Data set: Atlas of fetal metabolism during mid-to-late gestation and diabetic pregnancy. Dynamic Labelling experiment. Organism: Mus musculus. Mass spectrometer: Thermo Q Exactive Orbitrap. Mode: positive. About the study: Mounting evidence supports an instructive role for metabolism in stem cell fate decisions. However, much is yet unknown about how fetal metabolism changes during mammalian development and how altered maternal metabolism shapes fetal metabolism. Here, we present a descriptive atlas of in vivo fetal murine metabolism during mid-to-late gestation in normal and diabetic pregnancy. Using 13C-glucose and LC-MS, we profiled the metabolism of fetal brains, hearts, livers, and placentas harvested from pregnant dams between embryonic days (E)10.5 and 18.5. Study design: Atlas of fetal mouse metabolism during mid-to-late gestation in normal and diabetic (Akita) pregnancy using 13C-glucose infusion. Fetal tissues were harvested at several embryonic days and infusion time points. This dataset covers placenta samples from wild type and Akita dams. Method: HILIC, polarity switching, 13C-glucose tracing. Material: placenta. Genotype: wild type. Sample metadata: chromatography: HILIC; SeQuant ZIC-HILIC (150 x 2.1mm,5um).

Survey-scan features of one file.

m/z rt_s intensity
225.1840 961 3.1e3
261.1586 961 2.1e3
332.1843 965 3.2e3
147.0761 965 3.0e3
399.1428 965 2.9e3
354.9088 965 2.7e3
392.2856 965 2.6e3
370.1846 965 2.6e3
177.1019 968 1.1e4
356.8905 968 2.9e3
286.2729 968 2.3e3
112.0756 971 6.8e3
300.9090 971 3.2e3
202.1068 971 3.0e3
108.0445 971 2.7e3
136.0866 971 2.7e3
85.0652 971 2.5e3
195.9822 975 2.6e3
157.9882 978 3.1e3
213.1114 978 2.7e3
95.0606 981 5.8e4
234.0886 981 4.9e3
195.1377 981 4.1e3
502.8032 981 3.0e3
105.0700 981 2.7e3
112.1088 985 5.5e3
209.1536 985 3.1e3
96.0447 985 3.0e3
206.9426 985 2.9e3
96.0892 985 2.8e3
151.0862 985 2.8e3
294.0553 985 2.8e3
151.0751 985 2.7e3
152.0702 985 2.2e3
312.9431 985 2.2e3
213.0939 988 2.4e4
438.8397 988 1.3e4
422.8632 988 9.9e3
231.1334 988 3.3e3
223.1683 988 3.3e3
149.0958 988 2.8e3
271.2256 991 3.2e3
138.0659 991 2.8e3
218.9362 991 2.8e3
116.9620 991 2.8e3
114.1188 991 2.6e3
130.1225 995 3.1e3
198.9998 995 2.4e3
182.1172 998 2.3e3
126.0539 1001 3.0e3
191.1637 1001 2.9e3
255.2308 1001 2.9e3
300.9091 1001 2.8e3
170.0809 1001 2.6e3
382.8441 1005 3.2e3
280.2626 1005 3.2e3
379.8729 1005 2.8e3
244.9446 1005 2.7e3
133.0970 1005 2.7e3
95.0607 1008 5.4e4
103.0868 1008 2.6e3
392.2859 1008 2.4e3
193.0017 1011 6.0e3
213.1840 1011 3.6e3
279.1005 1011 3.4e3
194.1365 1011 3.3e3
171.1011 1014 4.0e3
200.1838 1014 2.6e3
406.2209 1014 2.6e3
122.0028 1014 2.3e3
460.8212 1018 5.2e3
227.2002 1018 5.0e3
291.1693 1018 3.0e3
299.2571 1018 3.0e3
446.1664 1018 3.0e3
187.0962 1021 2.8e3
140.1067 1021 2.7e3
168.1016 1021 2.7e3
316.9119 1021 2.4e3
136.0213 1024 4.2e4
255.0966 1024 6.8e3
210.1125 1024 3.1e3
98.0715 1024 2.8e3
370.1846 1024 2.6e3
212.1638 1028 3.7e3
354.9087 1028 3.7e3
209.1536 1028 3.4e3
249.1844 1028 3.0e3
133.0857 1028 3.0e3
439.8395 1028 2.9e3
87.0444 1028 2.8e3
188.0241 1028 2.7e3
112.1088 1031 5.1e3
172.1691 1031 4.1e3
353.9196 1031 3.9e3
496.8682 1031 3.7e3
312.9434 1031 3.5e3
216.0945 1031 2.8e3
138.0659 1031 2.8e3
181.0857 1031 2.6e3
334.9597 1034 2.5e3
108.0445 1034 2.3e3
112.1081 1038 5.4e3
193.1582 1038 3.8e3
290.9170 1038 2.7e3
95.0606 1041 5.8e4
179.1062 1041 3.4e3
152.0702 1041 3.0e3
294.2053 1041 2.8e3
102.1279 1045 3.5e3
141.1271 1045 3.1e3
223.0956 1045 2.9e3
157.1333 1045 2.8e3
156.9902 1048 3.5e3
140.9588 1048 3.1e3
229.1430 1051 2.6e3
112.0758 1054 8.2e3
571.9501 1054 3.3e3
398.8730 1054 2.9e3
810.7366 1054 2.7e3
376.8899 1058 3.2e3
186.1850 1058 3.2e3
153.0656 1058 3.1e3
171.1201 1058 2.9e3
186.1123 1058 2.8e3
102.0132 1061 6.2e4
112.1161 1061 5.3e3
187.0962 1061 3.4e3
663.9649 1061 3.1e3
278.9023 1061 2.9e3
284.9195 1064 4.3e3
193.1427 1064 3.0e3
240.1221 1064 2.9e3
225.1840 1064 2.6e3
140.1067 1068 3.4e3
252.1436 1071 2.7e3
141.1019 1074 3.4e3
110.1046 1074 3.4e3
439.8395 1074 3.2e3
203.0523 1074 3.1e3
261.1587 1074 3.0e3
151.0751 1074 2.8e3
335.9436 1077 3.6e3
126.0545 1077 2.9e3
291.1693 1077 2.8e3
423.1811 1077 2.7e3
410.0168 1077 2.3e3
184.9195 1081 3.4e3
153.0656 1081 3.2e3
240.1699 1081 3.2e3
151.0500 1081 2.9e3
418.8919 1081 2.9e3
136.0867 1081 2.6e3
157.1696 1084 3.9e3
244.1902 1084 2.7e3
138.0911 1084 2.7e3
212.1637 1087 3.6e3
242.9066 1087 3.2e3
372.0322 1087 3.0e3
191.1636 1087 2.7e3
212.1141 1091 6.4e3
112.0757 1091 6.4e3
202.0679 1094 6.6e3
353.9200 1094 3.6e3
181.0857 1094 3.1e3
126.0533 1094 3.0e3
322.9039 1097 3.4e3
382.8442 1097 3.4e3
224.1271 1097 3.0e3
157.9881 1097 3.0e3
375.9024 1100 9.8e3
340.9147 1100 3.4e3
214.1791 1100 2.8e3
213.1477 1100 2.6e3
376.8896 1100 2.6e3
112.0757 1104 7.4e3
112.1161 1104 5.0e3
234.0885 1104 4.8e3
344.8860 1104 3.8e3
366.8685 1104 3.8e3
199.1435 1104 3.2e3
245.1488 1104 2.2e3
145.0185 1107 3.8e4
612.8162 1107 5.4e3
141.1019 1107 3.2e3
137.0652 1107 3.0e3
228.0058 1107 2.8e3
165.0907 1110 4.5e3
141.0655 1110 3.7e3
379.8731 1110 3.0e3
317.9959 1110 2.9e3
146.9252 1110 2.7e3
104.0726 1110 2.5e3
136.1118 1110 2.4e3
322.8781 1113 5.0e3
187.0963 1113 5.0e3
206.9427 1113 3.2e3
290.9170 1113 3.1e3
216.0945 1113 2.9e3
153.0656 1113 2.9e3
